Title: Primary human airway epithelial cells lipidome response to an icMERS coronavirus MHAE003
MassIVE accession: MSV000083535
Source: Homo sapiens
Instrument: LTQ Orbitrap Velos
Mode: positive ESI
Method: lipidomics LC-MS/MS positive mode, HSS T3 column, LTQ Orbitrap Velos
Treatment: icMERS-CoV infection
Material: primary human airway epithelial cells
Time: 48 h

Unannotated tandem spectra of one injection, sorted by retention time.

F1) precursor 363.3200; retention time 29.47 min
149.065/4
209.226/2
247.222/8
251.288/100
252.286/5

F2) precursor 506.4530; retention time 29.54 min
281.348/17
394.487/100
395.185/7

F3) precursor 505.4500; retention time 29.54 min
239.198/1
281.196/13
351.323/4
393.321/28
433.402/1
490.424/1
505.446/100

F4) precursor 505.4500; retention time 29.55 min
281.320/26
393.461/100
394.431/4
487.590/4

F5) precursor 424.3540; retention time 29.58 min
140.139/100
141.167/14
237.237/20
301.340/7
302.304/14
364.426/27
365.834/7
367.444/26
368.364/72
388.377/26
396.477/13

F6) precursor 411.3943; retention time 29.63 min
138.163/18
139.119/5
140.159/6
156.181/19
197.224/2
217.140/3
257.303/5
285.301/2
287.292/3
289.302/5
299.291/3
312.383/10
322.401/5
327.297/2
351.432/8
353.382/3
354.433/6
355.388/15
367.345/2
369.358/2
379.454/3
393.481/47
396.470/100
397.149/4

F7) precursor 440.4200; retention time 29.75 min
184.229/2
314.326/4
327.080/4
355.330/8
363.060/4
366.746/3
368.665/3
380.470/11
381.251/4
383.388/8
384.390/11
395.419/8
406.493/3
420.323/2
422.518/100
423.494/57

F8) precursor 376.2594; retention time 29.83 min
110.111/5
237.157/2
250.306/100
251.200/5
341.341/2

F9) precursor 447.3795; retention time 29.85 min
209.149/2
227.274/2
263.331/2
279.328/3
373.454/5
389.369/11
391.423/19
400.662/4
429.523/100
430.402/13
431.266/22

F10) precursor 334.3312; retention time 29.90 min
95.130/33
111.147/18
125.169/29
177.090/19
207.233/32
208.222/50
219.248/31
229.093/28
237.144/17
278.328/100
318.362/27

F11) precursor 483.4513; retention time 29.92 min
229.240/4
239.287/3
255.262/18
265.188/4
325.382/6
353.242/5
357.430/5
361.408/5
365.416/5
367.373/3
371.390/3
380.470/4
382.469/12
399.337/7
409.494/8
423.450/17
427.353/64
428.290/8
429.261/3
438.662/17
439.430/5
441.488/6
454.509/4
465.570/100
466.526/31
474.528/4

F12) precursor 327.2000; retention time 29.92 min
105.034/11
137.023/24
215.070/71
249.149/7
270.315/1
327.196/100

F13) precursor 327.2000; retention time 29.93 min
88.120/5
95.121/7
123.155/12
125.067/12
127.146/11
133.143/12
137.082/17
149.172/10
155.119/6
163.202/6
175.050/7
177.095/9
187.235/5
211.257/11
215.149/100
217.001/8
225.246/17
251.060/56
269.291/6
271.318/80
295.366/12
307.798/5
310.309/17

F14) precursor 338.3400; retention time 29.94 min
83.060/27
95.046/47
151.170/35
156.193/50
199.047/24
223.280/35
241.241/100
278.302/28
322.086/32

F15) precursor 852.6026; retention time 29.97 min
199.180/51
199.786/4
227.275/100
459.496/6
487.473/5
531.523/3
793.925/3
834.793/10
835.802/38

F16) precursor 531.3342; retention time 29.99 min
309.161/15
345.125/2
377.303/8
401.188/4
418.293/12
419.197/7
419.297/4
441.256/10
443.234/5
446.360/17
457.249/2
475.261/100

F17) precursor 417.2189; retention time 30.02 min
305.132/4
319.191/7
361.279/100
362.136/3
363.268/12
375.273/9
398.459/5
399.445/14

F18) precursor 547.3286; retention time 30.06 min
281.294/3
292.357/8
385.296/5
402.294/4
434.532/4
446.703/5
459.551/4
461.688/5
462.540/7
474.576/7
484.497/3
485.584/3
487.571/29
488.575/7
489.671/25
491.474/13
500.682/3
501.609/10
502.615/10
503.588/7
504.729/3
510.737/4
512.596/3
515.621/4
519.670/4
528.630/32
529.648/100
530.606/28

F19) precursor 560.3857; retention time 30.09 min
417.473/7
441.506/6
448.499/12
459.540/7
460.666/8
461.842/7
473.530/89
475.307/6
485.553/9
486.395/12
496.600/6
497.483/23
499.503/8
500.510/15
501.514/11
502.597/33
503.475/10
504.537/13
514.706/8
515.626/21
516.625/18
524.546/8
525.626/11
532.701/8
541.527/65
542.572/100
543.516/68
544.263/9

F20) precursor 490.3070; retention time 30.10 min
111.068/2
369.437/4
416.430/7
427.450/15
431.674/3
434.438/15
445.534/2
454.515/3
455.496/6
471.677/12
472.496/100
473.431/24

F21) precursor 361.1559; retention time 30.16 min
119.073/11
137.101/24
235.277/2
263.258/9
305.236/100
305.845/10
307.252/13
319.338/12
344.337/3

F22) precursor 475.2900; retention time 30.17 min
104.922/2
177.026/2
276.118/2
342.164/2
362.159/16
363.162/21
393.132/2
417.369/3
418.222/27
419.225/100
475.291/25

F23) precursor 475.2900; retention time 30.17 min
417.433/17
418.403/99
419.367/100
420.042/5
458.520/7

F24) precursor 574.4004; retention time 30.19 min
317.392/20
318.290/7
435.671/16
453.414/10
473.456/57
474.487/59
475.472/28
485.655/10
487.552/8
489.425/9
498.575/9
511.574/15
514.475/24
515.505/47
516.596/24
517.611/12
518.485/9
519.238/14
528.752/12
529.654/15
530.639/10
531.578/7
538.584/20
539.481/7
542.798/7
555.650/62
556.621/100
557.633/15

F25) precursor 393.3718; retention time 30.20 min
123.149/10
137.134/12
139.133/3
205.257/3
234.112/3
247.304/3
323.379/6
337.375/38
374.719/11
376.442/100
377.205/6

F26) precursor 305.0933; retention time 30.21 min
135.112/4
137.169/6
161.126/2
163.192/5
175.224/3
207.203/4
221.266/4
245.217/4
251.199/46
263.182/100
264.325/2
287.358/43
288.089/3

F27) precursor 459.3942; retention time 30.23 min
149.178/3
219.271/2
231.179/3
253.193/2
273.314/5
291.304/29
293.242/3
301.369/2
319.350/3
329.408/3
332.359/7
333.380/17
340.364/2
347.417/5
375.464/6
385.104/4
386.432/7
391.469/2
399.459/9
401.451/6
403.335/66
404.166/6
411.805/2
414.443/4
424.484/3
440.747/8
441.523/100
442.431/29

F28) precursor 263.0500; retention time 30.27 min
123.126/7
132.140/100
132.900/3
137.177/5
161.208/4
165.170/5
179.220/5
204.225/3
244.307/3
245.293/33

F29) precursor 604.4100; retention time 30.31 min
227.261/100
228.248/34
229.289/4
363.176/4
379.356/3
449.659/4
491.527/16
492.547/15
499.451/4
517.599/4
519.688/2
544.580/3
545.652/2
546.613/3
585.819/6
586.664/20
587.620/9
595.674/4

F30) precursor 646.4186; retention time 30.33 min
156.173/32
174.142/67
234.270/3
342.397/9
391.462/2
473.546/6
491.739/3
504.600/2
533.589/15
534.596/18
561.214/7
583.552/4
586.396/6
587.632/3
588.569/3
589.627/3
590.354/3
601.674/4
614.572/2
618.798/5
627.882/12
628.618/100
629.674/11

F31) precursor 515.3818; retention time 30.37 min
321.142/3
344.710/4
371.694/4
389.423/5
393.464/6
398.821/4
402.436/4
403.470/5
417.508/3
421.511/4
427.490/7
430.449/7
431.453/6
441.665/6
452.541/5
455.364/9
458.756/14
468.656/4
469.567/8
470.740/9
471.535/5
473.515/19
479.525/8
480.682/3
496.685/12
497.583/100
498.507/30
505.762/4

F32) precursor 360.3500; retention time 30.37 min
115.075/6
167.882/2
191.107/16
192.110/7
216.269/2
251.047/7
263.047/34
305.094/100
307.109/9
319.109/12
342.275/3

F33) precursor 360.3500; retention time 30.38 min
85.085/4
97.108/5
113.139/3
115.115/22
127.170/3
141.149/3
191.196/10
192.198/4
263.203/11
304.355/4
305.213/100
306.094/2
307.278/19
319.191/16
343.293/4

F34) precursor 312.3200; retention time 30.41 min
125.095/15
167.069/7
196.909/5
238.244/3
247.143/4
251.245/4
254.283/100
255.787/9
270.219/7
279.735/3

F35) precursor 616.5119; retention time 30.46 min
293.320/5
350.355/4
365.378/3
394.450/3
422.462/3
432.506/15
460.553/3
462.526/40
474.555/3
477.534/7
502.573/4
503.541/18
504.541/100
505.517/7
529.718/4
530.698/8
540.714/3
542.628/3
544.612/16
557.584/8
558.655/3
559.610/3
571.713/6
586.683/40
598.685/10
599.680/9
601.643/44
602.657/5

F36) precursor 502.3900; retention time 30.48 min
264.955/4
292.277/14
295.134/9
331.365/14
345.416/3
357.353/5
397.409/4
414.450/3
415.487/3
417.154/12
428.497/4
429.517/3
430.997/4
441.532/9
442.492/12
443.465/5
444.539/7
445.437/24
446.398/38
456.525/5
457.452/100
458.440/9
459.479/8
468.527/3
470.527/5
472.562/3
484.513/65
485.551/73

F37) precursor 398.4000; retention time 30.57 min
99.081/4
127.112/2
183.174/8
338.378/3
354.374/4
355.377/36
356.380/6
380.389/100
398.397/17

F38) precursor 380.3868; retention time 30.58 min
124.163/2
127.045/2
142.132/3
198.153/10
209.212/3
266.323/2
283.353/3
294.341/2
305.378/3
339.385/5
351.049/3
362.441/100

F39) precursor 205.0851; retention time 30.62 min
107.148/9
113.066/4
121.148/22
123.158/3
141.177/2
145.028/3
148.165/3
149.182/100
150.105/6
154.834/2
160.180/7
164.070/3

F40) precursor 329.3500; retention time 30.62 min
97.101/5
98.984/4
111.117/2
156.174/2
195.037/3
203.143/3
273.113/4
283.319/6
299.314/9
300.325/5
301.329/100
311.314/37

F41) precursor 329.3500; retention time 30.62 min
119.162/25
123.975/15
151.121/26
168.217/16
188.995/26
204.210/14
205.217/58
206.004/14
218.069/14
219.084/27
220.108/19
248.058/13
251.196/56
251.803/14
253.130/99
269.242/40
274.137/48
275.100/25
284.735/49
292.986/18
302.739/100
313.105/36

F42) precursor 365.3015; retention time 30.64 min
97.095/12
99.079/7
111.118/16
123.154/25
137.159/12
149.157/6
153.151/7
165.178/18
179.188/10
203.167/6
229.200/6
239.243/12
263.287/6
265.294/8
281.351/10
297.255/100
309.336/19
321.386/13
348.381/19

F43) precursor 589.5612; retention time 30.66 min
306.377/84
307.368/7
433.382/5
435.496/6
475.565/6
500.527/5
501.586/6
502.600/58
504.409/8
505.337/6
507.460/5
513.694/5
515.576/8
526.642/7
527.755/5
529.717/15
531.705/17
532.656/8
533.523/16
543.545/15
544.533/4
545.637/11
553.568/11
554.743/8
555.550/5
559.641/6
571.690/100
572.839/14

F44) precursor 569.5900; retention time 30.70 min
227.117/8
287.320/24
301.344/8
469.472/7
484.483/21
485.543/12
488.673/9
495.662/8
505.578/8
506.671/24
509.516/24
510.562/8
511.591/22
512.949/15
513.622/29
514.349/15
523.551/9
524.729/25
525.673/18
526.498/8
533.671/8
534.591/11
537.854/8
539.332/9
550.663/16
551.643/100
552.653/48
560.872/20

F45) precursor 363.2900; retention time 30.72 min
95.131/4
99.122/20
109.149/15
125.165/6
149.043/22
153.175/6
161.067/5
163.164/5
167.139/4
177.217/12
179.166/8
183.156/5
187.224/5
195.214/16
205.219/11
207.233/7
209.240/12
223.254/20
247.279/71
261.322/12
265.136/23
278.292/4
303.355/4
305.377/24
307.260/100
321.370/10
332.380/26
344.658/15

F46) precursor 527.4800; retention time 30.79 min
185.076/9
287.266/4
303.342/3
341.393/15
349.432/4
363.402/8
383.458/6
407.442/6
425.447/4
442.106/9
443.426/7
452.895/3
454.536/3
465.407/3
467.555/20
469.549/13
471.318/40
481.555/5
482.650/12
483.668/5
491.524/7
492.508/4
495.588/5
509.586/98
510.580/24
511.368/5
518.987/100
519.589/15

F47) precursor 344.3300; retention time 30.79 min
101.066/9
106.896/11
173.196/10
185.919/9
201.127/100
220.995/10
245.114/10
281.973/10
282.317/29
284.323/12
296.330/51
302.333/14
326.340/17
334.203/10

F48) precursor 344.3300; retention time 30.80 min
81.105/18
101.126/16
109.014/15
119.117/100
120.099/25
125.167/17
130.932/17
173.104/25
175.025/20
182.156/24
199.175/21
220.125/28
244.266/21
250.250/56
255.304/37
285.325/27
299.317/51
303.355/46
317.150/36

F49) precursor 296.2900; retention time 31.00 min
97.099/100
112.110/4
114.131/4
139.150/17
155.153/8
170.101/62
170.794/14
253.284/8
265.946/5

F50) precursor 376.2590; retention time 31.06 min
209.239/12
249.316/8
265.288/14
291.221/25
292.304/22
293.325/100
299.344/8
320.381/15
331.678/15
349.315/13
361.445/14

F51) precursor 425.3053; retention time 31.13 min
138.172/5
261.191/2
271.305/100
271.937/10
283.273/16
323.402/33
324.397/7
327.370/36
339.390/8
341.415/6
369.435/37
407.502/29
